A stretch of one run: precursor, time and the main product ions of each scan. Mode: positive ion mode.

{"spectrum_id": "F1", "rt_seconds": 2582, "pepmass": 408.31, "mz_array": [408.31,406.33,367.33,362.32,294.16,292.08,267.18,266.17,251.18,250.18,236.16,222.19,221.22,221.17,217.38,206.15,179.13,178.12,165.12,164.11,151.66,151.10,150.11,150.09,122.06,108.05,75.83,68.31], "intensity_array": [148,216,244,157,148,142,204,293,157,1000,225,207,179,516,157,154,120,247,127,170,130,157,173,287,133,133,164,120]}

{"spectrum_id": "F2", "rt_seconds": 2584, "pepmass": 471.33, "mz_array": [471.62,471.33,468.80,468.36,446.21,432.23,345.23,252.21,243.22,210.40,166.93,120.01,60.84], "intensity_array": [73,1000,223,136,97,277,141,184,175,141,29,281,107]}

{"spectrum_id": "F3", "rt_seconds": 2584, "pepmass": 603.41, "mz_array": [603.51,603.41,601.57,601.45,601.39,600.86,600.54,600.47,600.40,600.35,599.99,545.43,542.33,541.35,541.30,534.02,519.50,515.57,447.30,413.63,409.28,241.97,208.16,184.07,104.11,86.84,52.46,49.28], "intensity_array": [153,1000,102,124,99,168,142,117,142,131,131,212,212,150,106,245,95,99,157,99,164,120,106,172,106,99,113,190]}

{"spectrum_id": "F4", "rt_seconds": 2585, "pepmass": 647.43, "mz_array": [647.44,645.59,645.43,645.37,644.50,644.42,643.53,630.61,614.62,611.40,584.50,579.50,578.55,578.49,576.90,576.42,562.40,522.29,514.25,336.28,310.32,307.14,287.23,280.26,264.29,263.25,262.25,155.01], "intensity_array": [1000,274,182,182,143,147,147,143,135,190,167,147,135,127,131,135,151,238,127,182,127,127,202,127,143,175,353,179]}

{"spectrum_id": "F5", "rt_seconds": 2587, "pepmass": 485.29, "mz_array": [485.37,485.35,485.29,485.17,483.57,483.35,483.27,483.21,482.33,479.72,466.74,443.29,442.30,431.80,428.47,425.24,377.23,353.92,335.04,309.57,159.24,157.09,131.08,119.29,117.06,100.08,70.74,68.78], "intensity_array": [208,181,1000,417,250,514,208,264,271,132,111,181,271,208,340,250,160,229,194,229,146,299,243,194,125,292,194,111]}

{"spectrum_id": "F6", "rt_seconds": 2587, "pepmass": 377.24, "mz_array": [377.24,375.27,375.24,374.98,329.89,326.62,294.56,282.36,199.11,176.51,90.44], "intensity_array": [1000,194,297,73,164,285,194,212,230,103,36]}

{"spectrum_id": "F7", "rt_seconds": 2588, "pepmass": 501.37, "mz_array": [501.49,501.43,501.38,499.39,499.34,499.28,499.21,458.12,440.80,432.41,362.30,361.27,329.22,158.96,129.73], "intensity_array": [86,152,1000,78,56,134,204,138,86,56,149,115,145,134,22]}

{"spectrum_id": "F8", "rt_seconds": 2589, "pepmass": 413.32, "mz_array": [413.39,413.32,413.28,413.26,411.33,411.28,410.27,393.05,371.37,298.41,296.17,267.17,251.19,225.95,215.06,171.10,141.09], "intensity_array": [195,1000,517,210,200,146,273,78,146,29,195,151,185,205,239,98,49]}

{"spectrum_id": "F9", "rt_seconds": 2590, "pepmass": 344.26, "mz_array": [344.31,344.26,344.18,342.26,327.31,327.26,327.23,298.26,275.17,240.26,191.32,117.61,91.05,57.15], "intensity_array": [466,1000,237,339,220,297,322,331,263,365,51,432,102,424]}

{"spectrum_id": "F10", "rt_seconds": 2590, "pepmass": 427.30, "mz_array": [427.30,427.22,426.91,425.33,425.28,425.21,425.03,413.95,408.37,387.26,385.25,378.53,354.10,335.22,322.22,261.13,229.16,158.32,114.55], "intensity_array": [1000,222,151,411,308,168,38,32,151,189,141,32,146,81,141,195,232,32,211]}

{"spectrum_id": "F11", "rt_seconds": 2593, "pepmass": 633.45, "mz_array": [633.53,633.46,633.29,631.43,630.44,616.47,615.36,601.46,599.40,598.91,598.87,576.89,546.43,535.42,466.38,430.90,404.57,364.27,336.10,311.29,299.76,276.25,269.15,264.26,249.25,233.13,232.13,205.11], "intensity_array": [103,1000,64,141,64,90,75,66,83,105,92,122,77,71,73,88,88,92,83,66,77,111,77,83,92,101,111,86]}

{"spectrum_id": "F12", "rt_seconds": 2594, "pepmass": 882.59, "mz_array": [882.60,880.56,879.54,879.50,878.57,842.62,813.60,756.50,701.53,700.52,699.53,695.47,689.54,674.53,605.54,536.49,534.89,514.24,441.28,387.29,350.59,293.28,216.15,216.09,184.07,146.98,135.10,131.09], "intensity_array": [1000,480,496,325,374,325,406,406,496,382,789,325,325,415,350,610,423,317,358,333,398,317,317,366,569,528,325,374]}

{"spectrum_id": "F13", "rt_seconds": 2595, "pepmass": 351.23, "mz_array": [351.23,349.31,349.19,339.49,337.05,336.09,335.56,335.37,333.93,332.36,310.21,288.27,271.70,223.85,187.00,184.07,92.40], "intensity_array": [1000,215,421,380,107,99,157,157,223,248,372,248,364,240,99,289,231]}

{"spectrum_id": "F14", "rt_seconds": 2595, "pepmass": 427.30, "mz_array": [427.30,427.24,425.29,424.35,363.21,317.28,310.27,272.53,272.37,217.46,207.13,139.84,139.46], "intensity_array": [1000,129,206,282,206,312,294,135,88,288,71,71,65]}

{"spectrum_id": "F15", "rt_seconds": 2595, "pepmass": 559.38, "mz_array": [559.50,559.38,559.32,557.44,557.36,557.26,556.87,556.52,556.36,555.88,539.53,538.53,513.38,490.50,473.34,453.35,448.15,415.31,409.19,399.19,349.27,319.12,301.13,284.29,277.17,256.66,141.08,138.66], "intensity_array": [279,1000,273,227,208,292,325,208,175,247,260,234,214,182,169,169,214,227,253,240,182,169,227,318,286,338,208,253]}

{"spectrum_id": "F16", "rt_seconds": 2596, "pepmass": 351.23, "mz_array": [351.24,351.22,350.86,349.19,343.32,335.27,333.30,331.30,311.57,256.26,184.08,176.10,169.91,167.68,137.11], "intensity_array": [774,957,96,1000,200,148,391,452,330,287,435,383,52,52,296]}

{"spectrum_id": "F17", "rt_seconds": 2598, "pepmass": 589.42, "mz_array": [589.59,589.52,589.43,587.55,587.52,587.42,586.87,586.52,586.44,570.44,557.30,555.42,555.35,554.88,554.42,554.38,554.33,550.37,545.34,543.53,542.10,537.84,525.29,461.18,419.62,395.09,350.50,137.13], "intensity_array": [117,84,1000,90,194,127,141,97,104,107,107,141,107,201,97,144,174,80,70,67,137,117,137,94,127,74,114,177]}

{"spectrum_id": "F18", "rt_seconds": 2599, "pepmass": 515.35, "mz_array": [515.43,515.36,513.40,513.33,477.34,469.36,453.20,449.19,445.33,429.20,377.91,377.24,335.19,322.20,239.23,134.87,114.39], "intensity_array": [303,1000,317,486,253,289,162,296,169,141,49,338,211,232,190,253,113]}

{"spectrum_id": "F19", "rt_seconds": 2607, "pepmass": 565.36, "mz_array": [565.45,565.36,563.52,562.37,562.35,562.34,546.55,545.36,533.35,532.85,532.37,527.32,497.35,492.36,450.27,436.63,436.31,435.31,378.29,286.74,267.16,265.28,262.27,238.12,226.95,210.06,152.28,143.68], "intensity_array": [222,1000,106,169,101,155,80,101,99,87,172,80,85,87,97,99,75,174,87,123,97,109,82,97,80,111,70,135]}

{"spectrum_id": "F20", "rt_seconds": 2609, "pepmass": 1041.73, "mz_array": [1041.84,1041.73,1041.50,1039.89,969.53,923.56,864.55,853.03,839.92,836.66,825.59,770.51,769.60,768.54,757.60,756.56,756.55,709.50,699.48,697.45,596.48,577.53,573.54,448.59,383.27,383.25,184.38,184.07], "intensity_array": [289,1000,326,363,319,274,296,326,319,259,319,289,259,267,355,281,281,326,289,252,296,259,304,319,326,355,267,304]}

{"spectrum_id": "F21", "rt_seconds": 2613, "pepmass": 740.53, "mz_array": [740.53,738.49,736.57,734.57,697.52,683.48,602.53,601.58,601.52,600.51,599.50,597.51,561.49,560.50,559.49,558.49,557.47,537.49,535.51,314.28,313.28,312.61,266.26,186.08,185.08,184.07,146.98,109.10], "intensity_array": [431,104,239,175,96,100,134,102,171,162,376,150,100,157,107,95,96,95,99,100,97,92,112,153,236,1000,110,107]}

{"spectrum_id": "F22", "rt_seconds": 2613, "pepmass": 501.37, "mz_array": [501.70,501.50,501.37,501.27,501.18,499.39,499.36,498.49,498.09,492.90,475.39,445.37,421.75,403.87,226.95,201.07], "intensity_array": [24,53,1000,65,61,85,38,69,42,42,51,59,30,49,69,63]}

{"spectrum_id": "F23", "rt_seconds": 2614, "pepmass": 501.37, "mz_array": [501.61,501.38,501.17,499.38,499.29,498.45,475.55,471.69,458.35,431.36,431.30,429.82,399.16,361.27,324.10,295.91,255.19,228.96,226.96,223.78,158.97], "intensity_array": [27,1000,67,84,52,30,42,38,87,94,48,48,45,18,82,10,10,64,64,67,59]}

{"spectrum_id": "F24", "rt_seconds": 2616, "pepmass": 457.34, "mz_array": [457.74,457.52,457.35,457.13,455.34,453.87,450.83,354.70,243.15,190.91,180.87,137.76], "intensity_array": [106,49,1000,89,173,119,102,146,221,168,142,27]}

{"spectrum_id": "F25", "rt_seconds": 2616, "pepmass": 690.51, "mz_array": [690.51,687.48,687.43,686.52,686.45,683.92,683.05,649.64,619.52,576.69,550.50,549.48,534.37,526.33,313.28,311.27,282.28,238.23,237.22,219.22,205.20,185.10,185.08,184.07,170.16,142.62,121.10,112.54], "intensity_array": [197,296,299,146,139,150,142,135,135,168,223,522,179,153,172,161,124,182,182,135,193,146,190,1000,124,193,157,150]}

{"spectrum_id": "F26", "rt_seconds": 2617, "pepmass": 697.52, "mz_array": [697.60,697.53,695.51,695.47,694.53,694.43,693.58,693.44,660.38,658.89,631.32,610.12,608.44,560.52,541.32,517.34,515.47,514.46,493.39,442.21,337.27,328.08,309.30,186.09,184.07,155.18,146.98,109.61], "intensity_array": [335,1000,257,243,263,303,250,296,349,257,276,309,309,250,316,250,257,329,250,290,250,270,316,296,572,276,237,270]}

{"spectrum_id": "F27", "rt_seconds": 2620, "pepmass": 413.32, "mz_array": [413.60,413.40,413.33,413.25,413.03,411.75,411.36,393.30,352.35,349.72,329.55,278.75,263.18,240.24,217.19,207.12,187.16,176.82,167.11,133.19], "intensity_array": [39,83,1000,86,51,73,64,24,125,15,98,149,71,86,76,66,78,137,68,64]}

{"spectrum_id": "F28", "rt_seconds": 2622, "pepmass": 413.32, "mz_array": [413.46,413.38,413.32,413.27,413.20,411.65,411.31,411.21,410.19,393.34,393.28,384.99,366.03,353.29,352.77,347.01,319.30,300.28,284.76,258.68,219.80,217.21,205.21,175.12,165.40,148.10,131.51,73.72], "intensity_array": [85,146,1000,112,98,39,71,94,71,48,85,169,48,53,114,101,94,121,85,64,87,82,76,110,14,14,82,85]}

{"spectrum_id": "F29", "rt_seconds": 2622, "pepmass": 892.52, "mz_array": [892.67,892.54,890.55,828.55,827.59,826.53,824.53,769.52,758.57,757.57,757.56,756.55,714.52,698.50,697.60,697.48,672.49,646.45,645.48,623.50,599.50,573.49,573.48,551.57,406.33,184.08,165.00,65.60], "intensity_array": [423,550,376,444,349,370,238,265,243,344,360,1000,228,365,222,625,265,275,444,455,265,328,339,233,249,360,254,217]}

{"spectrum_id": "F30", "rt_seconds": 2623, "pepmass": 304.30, "mz_array": [304.58,304.30,301.06,299.00,289.21,247.56,215.74,213.24,212.37,212.23,186.20,177.51,153.00,132.87,121.56,120.72,65.48], "intensity_array": [129,1000,87,102,57,114,117,125,68,182,23,23,121,193,144,125,193]}

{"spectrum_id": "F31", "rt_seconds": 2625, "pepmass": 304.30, "mz_array": [304.30,276.16,249.17,213.24,213.12,212.25,210.63,123.42,122.44,121.72,91.06,66.53], "intensity_array": [1000,111,71,59,133,187,91,118,96,76,116,103]}

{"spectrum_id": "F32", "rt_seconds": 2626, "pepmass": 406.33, "mz_array": [406.33,406.13,404.80,404.15,403.26,381.25,362.95,360.35,360.32,333.76,255.23,225.15,184.07,182.92,122.33,120.98], "intensity_array": [1000,231,166,107,189,35,172,308,183,373,367,260,201,201,35,237]}

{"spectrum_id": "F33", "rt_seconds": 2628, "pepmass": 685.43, "mz_array": [685.55,685.53,685.51,685.44,685.33,683.46,683.43,682.65,682.47,677.57,674.14,651.21,631.46,620.42,618.52,617.52,554.69,549.48,549.15,546.47,440.29,371.97,328.59,326.24,297.30,256.26,256.13,121.01], "intensity_array": [107,62,76,1000,71,128,109,62,69,73,85,85,69,97,104,69,95,178,102,71,69,73,66,92,85,121,100,118]}

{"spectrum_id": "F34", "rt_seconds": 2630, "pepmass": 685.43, "mz_array": [685.55,685.43,685.35,683.53,683.47,683.40,681.51,679.16,675.30,673.92,672.62,618.55,617.52,608.46,600.41,576.49,549.49,543.48,508.52,404.01,327.31,298.25,264.95,238.84,184.08,161.92,62.85,52.81], "intensity_array": [198,1000,102,240,83,104,44,86,44,73,57,83,128,81,65,81,164,68,91,73,65,78,62,83,122,141,107,91]}

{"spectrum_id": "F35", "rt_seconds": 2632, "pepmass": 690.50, "mz_array": [690.63,690.52,690.49,690.45,688.46,687.44,686.51,686.41,645.47,550.54,550.50,549.48,313.51,311.26,282.27,280.25,211.20,195.07,185.08,185.06,184.07,124.99,121.10,111.12,110.12,104.03,73.25,67.41], "intensity_array": [134,285,194,141,158,137,232,166,130,134,134,380,158,141,151,155,137,155,134,172,1000,208,225,180,204,155,134,169]}

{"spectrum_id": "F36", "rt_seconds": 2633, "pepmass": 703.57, "mz_array": [703.58,701.52,700.45,637.49,561.49,312.27,244.16,229.20,198.05,191.13,186.36,186.07,185.08,184.07,179.18,164.54,125.01,111.55,109.97,97.69,93.40,85.80,84.92,83.73,59.70,58.02,57.68,51.91], "intensity_array": [147,60,58,51,81,71,92,65,51,55,52,54,217,1000,65,65,78,54,55,51,63,52,55,51,74,81,66,75]}

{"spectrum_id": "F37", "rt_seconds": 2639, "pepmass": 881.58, "mz_array": [881.77,881.70,881.59,878.60,877.60,832.53,826.52,823.51,822.50,810.58,782.59,768.54,750.52,744.57,702.54,699.52,698.51,697.51,677.58,609.53,489.24,278.04,184.07,148.98,146.98,120.97,95.08,66.35], "intensity_array": [165,189,1000,252,256,173,165,165,248,264,256,169,244,209,232,165,291,217,173,181,201,201,437,185,291,209,185,165]}

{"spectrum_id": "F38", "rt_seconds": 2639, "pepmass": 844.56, "mz_array": [844.52,833.59,832.59,829.56,828.55,824.52,810.23,796.58,795.50,786.45,785.52,785.48,785.43,784.51,782.57,770.50,769.60,769.48,756.55,723.50,672.50,671.50,649.49,646.48,645.49,623.51,274.18,184.07], "intensity_array": [748,535,384,838,1000,273,273,303,308,369,399,318,258,308,525,399,263,591,369,364,323,748,328,278,424,348,308,611]}

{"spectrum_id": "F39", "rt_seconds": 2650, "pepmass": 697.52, "mz_array": [697.52,695.45,694.47,693.50,681.65,676.58,616.45,560.49,559.17,557.49,549.87,515.48,515.46,414.76,390.28,365.28,364.25,355.29,337.28,185.07,184.07,147.35,127.59,125.00,108.57,107.85,79.07,72.00], "intensity_array": [461,200,333,228,189,183,283,183,194,217,211,217,489,317,183,233,233,189,222,217,1000,233,244,194,206,211,178,206]}

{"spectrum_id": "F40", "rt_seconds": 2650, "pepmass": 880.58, "mz_array": [880.58,878.69,878.56,877.57,876.57,811.65,808.56,758.56,758.48,755.60,725.54,702.55,699.50,698.52,697.58,697.51,695.40,672.50,626.51,475.19,402.97,389.34,184.07,167.99,165.00,164.00,147.00,146.98], "intensity_array": [816,440,376,707,661,422,807,385,404,605,404,404,395,560,376,1000,459,404,404,477,404,413,459,404,367,468,385,459]}

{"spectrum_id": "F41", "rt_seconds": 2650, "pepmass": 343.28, "mz_array": [341.35,324.29,292.08,284.26,267.70,265.27,264.27,262.69,262.43,184.07,147.31,73.35], "intensity_array": [358,55,220,330,55,633,1000,183,321,872,55,183]}

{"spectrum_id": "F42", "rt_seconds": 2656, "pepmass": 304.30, "mz_array": [304.30,302.21,302.18,302.12,282.31,246.13,246.06,214.31,212.24,210.05,153.44,149.31,147.17,91.06,46.96], "intensity_array": [1000,151,180,121,214,315,180,136,248,29,228,262,29,238,175]}

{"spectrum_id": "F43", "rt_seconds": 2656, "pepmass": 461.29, "mz_array": [461.45,461.42,461.36,461.29,459.38,459.34,459.28,458.42,458.38,454.85,453.89,417.75,412.38,411.00,409.41,402.27,395.27,380.29,379.28,297.69,279.42,188.41,127.12,89.83], "intensity_array": [50,76,107,1000,114,76,139,110,98,104,88,142,19,19,50,167,142,117,167,19,19,19,148,136]}

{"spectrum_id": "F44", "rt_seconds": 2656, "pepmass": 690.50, "mz_array": [690.55,690.52,688.56,688.48,687.91,687.53,687.44,687.39,686.56,686.43,686.25,684.12,552.49,550.56,550.49,549.49,509.44,496.42,483.18,390.75,247.24,237.22,185.07,184.07,184.02,166.06,108.70,101.80], "intensity_array": [654,302,264,239,251,251,447,214,277,415,321,283,245,258,723,855,308,214,258,245,321,371,566,1000,258,302,251,289]}

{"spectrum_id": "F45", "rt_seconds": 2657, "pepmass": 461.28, "mz_array": [461.65,461.39,461.29,459.39,458.35,457.86,456.56,443.25,438.97,432.01,417.24,402.07,401.26,395.28,367.02,343.16,337.93,260.19,231.21,177.15,65.87], "intensity_array": [42,59,1000,73,81,64,101,134,31,87,106,59,204,103,64,92,47,36,120,115,17]}

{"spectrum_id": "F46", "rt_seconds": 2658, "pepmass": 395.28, "mz_array": [395.33,395.27,395.17,393.30,393.20,380.46,379.30,356.31,338.07,322.43,321.83,321.20,313.92,313.26,272.11,266.28,214.25,163.77,126.98,108.08,107.09], "intensity_array": [197,1000,213,156,287,107,57,418,49,90,279,213,221,303,353,180,353,303,312,287,418]}

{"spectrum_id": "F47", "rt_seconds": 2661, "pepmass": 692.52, "mz_array": [692.65,692.53,692.51,692.43,690.54,690.48,689.44,653.89,576.37,551.49,550.48,549.49,540.20,514.45,513.45,473.37,437.21,311.26,270.27,269.08,185.26,185.07,184.07,122.05,117.09,94.58,72.80,69.14], "intensity_array": [147,300,203,137,250,143,160,137,153,147,223,653,187,157,153,163,140,190,137,147,140,177,1000,193,133,143,143,157]}

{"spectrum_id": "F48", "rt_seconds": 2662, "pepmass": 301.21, "mz_array": [301.21,299.14,280.46,212.23,210.95,205.23,197.12,192.12,69.27], "intensity_array": [1000,722,418,481,722,329,544,76,76]}

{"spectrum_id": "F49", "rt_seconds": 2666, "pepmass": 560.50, "mz_array": [560.50,560.38,560.11,558.48,557.64,557.44,557.38,552.93,542.44,538.30,491.35,437.37,367.56,353.16,302.20,301.21,251.93,249.16,108.52,67.25], "intensity_array": [1000,159,46,265,225,457,185,152,265,285,212,258,79,199,318,318,152,252,73,40]}

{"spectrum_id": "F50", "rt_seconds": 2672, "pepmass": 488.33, "mz_array": [488.33,486.35,485.78,485.35,447.27,445.26,425.06,423.29,421.28,419.78,375.28,342.31,212.69,210.12,202.90], "intensity_array": [1000,495,347,179,337,242,158,284,337,284,305,411,63,706,126]}

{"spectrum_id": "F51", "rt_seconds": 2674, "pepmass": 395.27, "mz_array": [395.28,393.26,393.23,393.20,392.38,390.62,379.42,347.48,329.25,327.24,318.77,281.05,177.77], "intensity_array": [1000,217,87,400,165,174,104,113,270,461,148,130,52]}

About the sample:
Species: Mus musculus
Instrument: maXis
Sample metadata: material: intestine
Title: Autism MIA mouse model 20140808
Keywords: proteomics
